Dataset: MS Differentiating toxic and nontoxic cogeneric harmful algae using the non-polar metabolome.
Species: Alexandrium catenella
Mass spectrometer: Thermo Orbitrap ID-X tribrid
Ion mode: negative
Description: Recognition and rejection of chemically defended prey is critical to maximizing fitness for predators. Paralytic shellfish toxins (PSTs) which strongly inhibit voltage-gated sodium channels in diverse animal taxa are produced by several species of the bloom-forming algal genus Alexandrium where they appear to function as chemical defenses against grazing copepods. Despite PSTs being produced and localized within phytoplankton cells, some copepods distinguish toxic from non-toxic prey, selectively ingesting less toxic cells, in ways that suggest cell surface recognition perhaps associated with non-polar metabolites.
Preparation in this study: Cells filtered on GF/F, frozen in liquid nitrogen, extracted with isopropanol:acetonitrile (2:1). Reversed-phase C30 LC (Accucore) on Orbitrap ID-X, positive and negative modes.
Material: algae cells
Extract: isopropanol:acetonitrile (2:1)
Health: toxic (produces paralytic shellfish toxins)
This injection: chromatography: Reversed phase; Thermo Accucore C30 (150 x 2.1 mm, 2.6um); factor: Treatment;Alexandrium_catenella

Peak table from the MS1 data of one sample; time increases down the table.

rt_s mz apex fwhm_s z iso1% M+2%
86 407.153 1.0e5 8 - - -
86 627.211 8.6e4 8 - - -
86 409.219 8.4e4 8 - - -
86 1016.617 3.8e5 8 1 50 19
86 439.190 3.0e5 9 1 29 -
86 645.343 1.8e5 7 1 52 -
86 1019.559 1.6e5 6 1 48 -
86 253.093 1.2e5 4 - - -
86 741.336 1.2e5 7 - - -
86 658.204 9.2e4 7 - - -
87 819.457 1.7e5 4 1 54 -
87 873.428 1.2e5 27 - - -
87 889.423 1.2e5 13 1 55 -
87 835.467 1.1e5 4 1 63 -
87 547.260 8.8e4 8 - - -
87 558.328 8.7e4 6 - - -
87 317.116 8.6e4 8 - - -
88 1051.707 3.4e5 6 1 74 26
88 845.418 1.5e5 7 1 41 -
88 279.164 1.3e5 9 - - -
88 1054.708 1.1e5 5 - - -
88 275.169 8.5e4 6 - - -
88 705.360 1.9e5 6 1 48 42
88 671.163 9.5e4 11 - - -
88 441.187 9.1e4 11 - - -
88 1363.883 8.5e4 4 1 89 -
89 323.168 1.8e5 12 - - -
89 857.418 1.3e5 7 1 47 -
89 1011.536 1.2e5 6 1 48 -
89 1037.497 1.1e5 25 - - -
89 568.963 9.2e4 6 - - -
89 463.217 4.0e5 11 1 25 -
89 547.269 3.7e5 6 1 26 24
89 671.274 2.8e5 7 1 52 -
89 415.318 1.1e5 6 - - -
89 601.356 1.0e5 5 - - -
89 625.322 8.8e4 9 - - -
90 312.168 1.4e5 9 - - -
90 669.383 1.2e5 7 - - -
90 592.264 1.1e5 5 - - -
90 574.286 9.9e4 6 - - -
90 551.195 9.8e4 7 - - -
90 1040.516 8.7e4 20 - - -
90 823.467 3.5e5 7 1 49 21
90 369.147 1.6e5 7 - - -
90 581.352 1.4e5 8 - - -
90 1206.701 1.2e5 4 1 66 -
90 735.336 9.3e4 7 - - -
90 395.259 9.2e4 6 - - -
91 653.318 3.1e5 8 1 35 -
91 233.155 1.3e5 6 - - -
91 534.223 1.1e5 6 - - -
92 671.349 4.3e5 8 1 39 -
92 580.349 3.3e5 8 - - -
92 688.425 1.1e5 6 1 55 -
92 379.156 1.1e5 11 - - -
92 623.344 1.0e5 6 - - -
92 1447.863 1.0e5 8 - - -
92 1018.633 3.1e5 6 1 55 -
92 422.255 2.0e5 8 1 33 -
92 401.254 1.5e5 6 1 28 -
92 536.233 1.2e5 6 - - -
92 376.249 1.2e5 6 - - -
92 827.407 1.0e5 9 1 77 -
92 1491.889 9.2e4 8 - - -
93 511.292 1.3e5 8 - - -
93 1025.479 1.1e5 11 1 52 -
94 490.243 2.5e5 6 - - -
94 369.207 1.4e5 8 - - -
94 556.349 1.3e5 6 - - -
94 542.747 1.2e5 6 - - -
94 1403.838 9.1e4 8 1 94 -
94 323.223 8.9e4 14 - - -
94 551.034 8.8e4 14 - - -
94 707.431 8.6e4 7 - - -
94 560.343 3.4e5 9 1 33 -
94 405.228 2.2e5 8 - - -
94 620.313 1.2e5 9 - - -
94 1448.867 1.1e5 7 - - -
94 1068.704 1.0e5 7 - - -
94 786.520 9.9e4 5 - - -
94 636.291 9.9e4 9 - - -
94 609.256 9.1e4 6 - - -
95 574.320 4.0e5 8 1 30 -
95 1429.005 9.1e4 3 - - -
95 751.406 8.6e4 26 - - -
95 413.270 2.0e5 4 - - -
95 1359.811 9.1e4 8 - - -
95 1535.915 8.8e4 12 - - -
96 881.418 1.4e5 8 1 68 -
96 1067.701 1.4e5 7 - - -
96 355.227 1.2e5 8 - - -
96 893.418 8.5e4 11 1 60 -
96 343.227 3.1e5 17 1 36 -
96 869.418 1.6e5 9 - - -
96 1315.785 9.5e4 7 - - -
96 660.375 9.2e4 6 1 55 -
97 590.354 2.2e5 13 1 40 -
97 405.017 1.3e5 34 - - -
97 353.200 4.6e5 9 1 22 -
97 341.004 1.3e5 46 - - -
97 693.349 1.0e5 10 - - -
98 1051.707 2.4e5 4 1 59 35
98 655.333 8.7e4 9 - - -
99 477.271 1.3e5 6 - - -
99 423.007 1.2e5 25 - - -
99 276.992 8.5e4 50 - - -
99 1021.502 3.9e5 20 - - -
99 618.385 1.4e5 5 1 45 -
99 728.423 1.3e5 11 1 37 -
99 653.086 1.2e5 6 - - -
99 1065.528 1.0e5 28 - - -
99 1020.490 8.8e4 19 - - -
100 883.433 2.2e5 9 1 48 -
100 618.960 2.6e5 5 - - -
100 861.410 1.6e5 16 1 82 -
100 469.030 9.3e4 22 - - -
101 566.354 4.5e5 8 1 35 -
101 397.227 4.0e5 6 1 29 -
101 895.434 2.8e5 7 1 55 16
101 450.268 2.5e5 7 - - -
101 466.295 1.7e5 7 1 25 -
101 487.020 1.4e5 8 - - -
101 412.258 1.3e5 5 - - -
101 857.418 1.3e5 6 - - -
101 249.150 1.0e5 6 - - -
101 1059.666 9.1e4 3 - - -
101 569.022 9.0e4 7 - - -
101 580.271 8.5e4 9 - - -
101 1022.505 2.4e5 18 - - -
101 464.256 1.7e5 6 - - -
101 505.297 1.5e5 8 - - -
101 624.238 1.2e5 8 - - -
101 226.995 9.7e4 9 - - -
102 397.238 5.3e5 7 1 27 -
102 771.381 1.2e5 7 1 40 -
102 411.254 4.0e5 7 - - -
102 546.345 3.7e5 7 1 32 -
102 339.199 2.9e5 4 - - -
102 337.184 1.6e5 12 - - -
102 578.248 1.2e5 8 - - -
102 720.344 1.2e5 8 - - -
102 391.001 1.2e5 30 - - -
103 596.336 4.8e5 7 1 31 22
103 674.352 3.1e5 8 1 40 -
103 612.330 1.5e5 5 - - -
103 422.328 9.8e4 3 - - -
103 532.350 8.5e4 11 - - -
104 1144.680 2.2e5 6 1 72 27
104 441.253 1.9e5 5 - - -
104 537.308 1.0e5 6 - - -
104 419.032 8.7e4 54 - - -
104 697.289 3.5e5 7 1 43 -
104 357.207 2.8e5 6 1 32 -
104 573.283 2.7e5 7 1 30 -
104 323.190 1.1e5 3 - - -
104 690.386 8.6e4 12 - - -
105 863.499 4.7e5 4 1 39 -
105 608.243 3.0e5 4 1 32 -
105 774.452 2.4e5 3 - - -
105 1024.521 1.7e5 14 - - -
105 877.459 1.5e5 7 1 49 -
105 1019.486 1.4e5 24 - - -
105 651.376 1.4e5 6 1 47 -
105 437.023 1.1e5 42 - - -
105 643.389 9.1e4 7 - - -
105 234.150 2.0e5 4 - - -
105 485.280 1.8e5 3 - - -
106 559.312 2.2e5 6 1 36 -
106 703.380 1.1e5 4 - - -
106 718.417 1.1e5 3 - - -
106 529.306 9.5e4 7 - - -
106 1047.518 9.1e4 6 - - -
106 1040.516 8.8e4 9 - - -
106 577.301 2.7e5 5 - - -
106 642.386 2.6e5 8 - - -
106 1053.510 1.8e5 14 - - -
106 195.811 1.4e5 3 - - -
106 717.349 1.4e5 6 1 58 -
106 885.449 1.1e5 7 - - -
106 901.460 9.7e4 17 - - -
106 777.352 9.7e4 5 - - -
106 447.027 8.8e4 11 - - -
106 894.522 8.6e4 20 1 50 -
107 250.145 3.8e5 5 - - -
107 297.244 2.6e5 6 1 27 -
107 170.833 2.4e5 4 - - -
107 197.808 2.3e5 3 - - -
107 719.365 2.1e5 9 1 54 -
107 399.254 2.1e5 6 - - -
107 393.172 1.5e5 9 - - -
107 511.252 1.3e5 3 - - -
107 863.426 1.1e5 8 - - -
107 192.989 1.1e5 24 - - -
107 351.008 1.0e5 7 - - -
107 199.805 9.7e4 3 - - -
107 401.005 9.4e4 17 - - -
107 715.039 8.5e4 7 - - -
107 691.349 2.0e5 9 1 51 -
107 993.507 1.4e5 9 1 44 -
